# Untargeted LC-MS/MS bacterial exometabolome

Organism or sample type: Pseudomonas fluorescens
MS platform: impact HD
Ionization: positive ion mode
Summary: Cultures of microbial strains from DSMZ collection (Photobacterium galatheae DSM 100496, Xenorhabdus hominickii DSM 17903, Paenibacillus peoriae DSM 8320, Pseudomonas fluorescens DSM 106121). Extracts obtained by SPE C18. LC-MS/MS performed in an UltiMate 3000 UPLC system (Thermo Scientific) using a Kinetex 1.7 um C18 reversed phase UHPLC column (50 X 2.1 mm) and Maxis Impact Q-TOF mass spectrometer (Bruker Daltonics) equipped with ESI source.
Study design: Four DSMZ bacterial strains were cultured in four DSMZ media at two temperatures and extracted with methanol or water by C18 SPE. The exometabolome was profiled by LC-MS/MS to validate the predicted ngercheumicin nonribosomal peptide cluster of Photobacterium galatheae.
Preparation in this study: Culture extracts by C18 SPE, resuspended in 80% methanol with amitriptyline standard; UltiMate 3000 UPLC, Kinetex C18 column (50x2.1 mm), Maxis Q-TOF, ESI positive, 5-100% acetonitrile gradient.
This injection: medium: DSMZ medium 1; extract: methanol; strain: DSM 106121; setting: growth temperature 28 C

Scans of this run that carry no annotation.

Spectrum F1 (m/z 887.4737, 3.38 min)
-----
887.474 = 100
480.276 = 46
365.207 = 35
337.210 = 24
481.279 = 13
772.408 = 12
627.350 = 8
366.210 = 8
261.103 = 8
233.105 = 5
-----

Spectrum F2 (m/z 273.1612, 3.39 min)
-----
130.012 = 100
83.996 = 38
144.102 = 17
147.042 = 17
129.027 = 9
70.013 = 8
183.118 = 7
131.014 = 6
86.048 = 5
102.011 = 3
-----

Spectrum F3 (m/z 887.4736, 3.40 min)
-----
887.474 = 100
480.276 = 47
365.207 = 37
337.209 = 22
772.408 = 13
481.280 = 13
627.351 = 10
261.103 = 8
366.209 = 7
233.105 = 6
-----

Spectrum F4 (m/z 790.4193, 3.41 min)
-----
383.219 = 100
790.420 = 90
229.131 = 64
384.221 = 25
286.158 = 24
261.103 = 22
233.105 = 16
530.294 = 16
408.184 = 13
155.047 = 13
-----

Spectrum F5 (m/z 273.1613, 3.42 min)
-----
130.012 = 100
83.995 = 67
144.102 = 15
70.013 = 13
86.050 = 13
129.027 = 13
147.040 = 13
110.030 = 11
183.119 = 9
102.009 = 9
-----

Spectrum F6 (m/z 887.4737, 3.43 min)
-----
887.474 = 100
480.277 = 48
365.207 = 41
337.210 = 26
481.279 = 15
772.409 = 13
627.351 = 11
383.219 = 9
261.103 = 8
366.210 = 8
-----

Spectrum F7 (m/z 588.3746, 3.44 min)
-----
245.107 = 100
217.108 = 60
211.118 = 53
358.201 = 52
183.120 = 46
588.376 = 31
120.040 = 22
324.214 = 21
86.048 = 20
441.300 = 20
-----

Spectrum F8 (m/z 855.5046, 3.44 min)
-----
360.180 = 100
397.235 = 39
496.308 = 39
361.182 = 24
298.159 = 17
263.119 = 15
855.505 = 14
497.312 = 11
398.239 = 9
369.238 = 7
-----

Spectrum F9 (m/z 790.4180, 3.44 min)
-----
229.131 = 100
383.218 = 91
790.419 = 87
563.351 = 29
261.104 = 25
286.157 = 21
384.223 = 19
233.105 = 18
120.041 = 18
211.118 = 17
-----

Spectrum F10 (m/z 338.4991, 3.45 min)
-----
110.029 = 100
315.108 = 98
244.143 = 82
333.119 = 64
147.077 = 38
297.095 = 35
84.032 = 26
129.063 = 26
70.014 = 23
98.930 = 21
-----

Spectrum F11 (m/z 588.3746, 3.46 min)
-----
245.106 = 100
217.108 = 63
211.118 = 55
358.201 = 52
183.120 = 47
588.375 = 28
120.040 = 24
86.049 = 22
324.214 = 20
471.291 = 19
-----

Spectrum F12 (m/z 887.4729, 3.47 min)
-----
887.474 = 100
480.275 = 50
365.206 = 40
337.209 = 27
360.179 = 23
383.219 = 21
627.351 = 16
229.130 = 14
481.279 = 14
261.104 = 11
-----

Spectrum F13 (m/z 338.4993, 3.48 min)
-----
110.029 = 100
244.143 = 74
129.063 = 35
147.078 = 31
315.107 = 30
70.014 = 22
84.033 = 20
266.143 = 18
120.041 = 16
130.047 = 15
-----

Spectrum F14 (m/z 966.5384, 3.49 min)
-----
360.180 = 100
508.273 = 22
361.183 = 22
409.199 = 15
263.119 = 11
607.345 = 10
509.275 = 6
480.276 = 5
381.203 = 4
459.254 = 4
-----

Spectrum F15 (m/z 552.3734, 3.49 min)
-----
229.131 = 100
211.118 = 48
183.119 = 35
230.135 = 15
552.373 = 11
324.213 = 10
70.013 = 10
212.121 = 7
86.048 = 6
342.226 = 5
-----

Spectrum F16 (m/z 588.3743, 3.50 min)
-----
245.106 = 100
211.118 = 78
217.108 = 59
183.119 = 58
358.200 = 53
263.119 = 41
588.376 = 31
120.041 = 25
324.213 = 24
86.049 = 23
-----

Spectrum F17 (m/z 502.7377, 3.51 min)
-----
502.739 = 100
429.200 = 87
120.040 = 53
407.187 = 44
429.702 = 42
407.688 = 23
480.725 = 20
420.195 = 18
396.692 = 15
481.225 = 14
-----

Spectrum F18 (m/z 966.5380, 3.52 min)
-----
360.180 = 100
508.272 = 22
361.183 = 22
409.199 = 14
263.119 = 10
607.345 = 10
509.276 = 6
480.277 = 5
381.202 = 4
459.254 = 4
-----

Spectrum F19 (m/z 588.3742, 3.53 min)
-----
245.106 = 100
211.118 = 79
217.108 = 71
183.119 = 63
358.200 = 59
263.119 = 37
588.375 = 32
120.040 = 29
324.213 = 24
86.048 = 22
-----

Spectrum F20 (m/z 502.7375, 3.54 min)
-----
502.738 = 100
429.202 = 79
120.040 = 69
407.186 = 51
429.703 = 43
407.688 = 23
480.723 = 23
420.195 = 23
396.693 = 20
481.226 = 15
-----

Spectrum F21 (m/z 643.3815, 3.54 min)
-----
342.225 = 100
183.119 = 93
211.119 = 90
155.048 = 54
127.048 = 34
319.199 = 28
120.040 = 25
284.121 = 22
343.229 = 20
70.013 = 20
-----

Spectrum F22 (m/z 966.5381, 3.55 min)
-----
360.179 = 100
508.273 = 21
361.183 = 21
409.199 = 13
263.118 = 11
607.344 = 9
480.277 = 5
509.276 = 5
381.203 = 4
608.347 = 3
-----

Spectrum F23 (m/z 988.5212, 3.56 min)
-----
988.520 = 100
360.179 = 26
361.184 = 17
362.183 = 4
509.275 = 4
608.345 = 4
508.274 = 3
229.129 = 3
263.119 = 3
409.198 = 3
-----

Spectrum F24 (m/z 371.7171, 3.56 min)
-----
155.047 = 100
284.120 = 70
183.119 = 57
86.048 = 48
127.048 = 44
217.108 = 26
302.133 = 25
120.040 = 19
245.107 = 18
118.046 = 18
-----

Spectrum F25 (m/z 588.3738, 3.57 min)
-----
245.106 = 100
211.117 = 87
183.119 = 85
263.119 = 74
217.108 = 60
358.199 = 49
120.040 = 38
86.048 = 36
229.130 = 34
588.374 = 32
-----

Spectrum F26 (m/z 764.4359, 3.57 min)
-----
764.436 = 100
665.365 = 14
360.177 = 7
229.131 = 6
326.193 = 6
666.366 = 4
211.119 = 4
619.359 = 3
86.049 = 3
324.213 = 3
-----

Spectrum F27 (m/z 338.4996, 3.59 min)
-----
110.029 = 100
244.143 = 80
147.078 = 32
129.063 = 29
84.032 = 21
70.013 = 21
120.040 = 19
217.108 = 19
130.048 = 19
266.140 = 16
-----

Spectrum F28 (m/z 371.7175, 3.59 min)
-----
155.047 = 100
284.121 = 62
183.120 = 62
86.049 = 43
127.047 = 36
217.108 = 28
70.013 = 27
245.108 = 23
302.134 = 20
195.121 = 17
-----

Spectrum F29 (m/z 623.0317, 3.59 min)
-----
623.033 = 100
540.002 = 79
558.016 = 29
477.983 = 28
393.961 = 16
475.988 = 16
455.981 = 14
413.968 = 10
415.965 = 10
541.007 = 10
-----

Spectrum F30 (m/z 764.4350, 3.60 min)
-----
764.437 = 100
360.179 = 18
229.131 = 16
665.367 = 14
183.120 = 9
211.118 = 8
263.117 = 7
326.193 = 6
244.106 = 4
361.181 = 4
-----
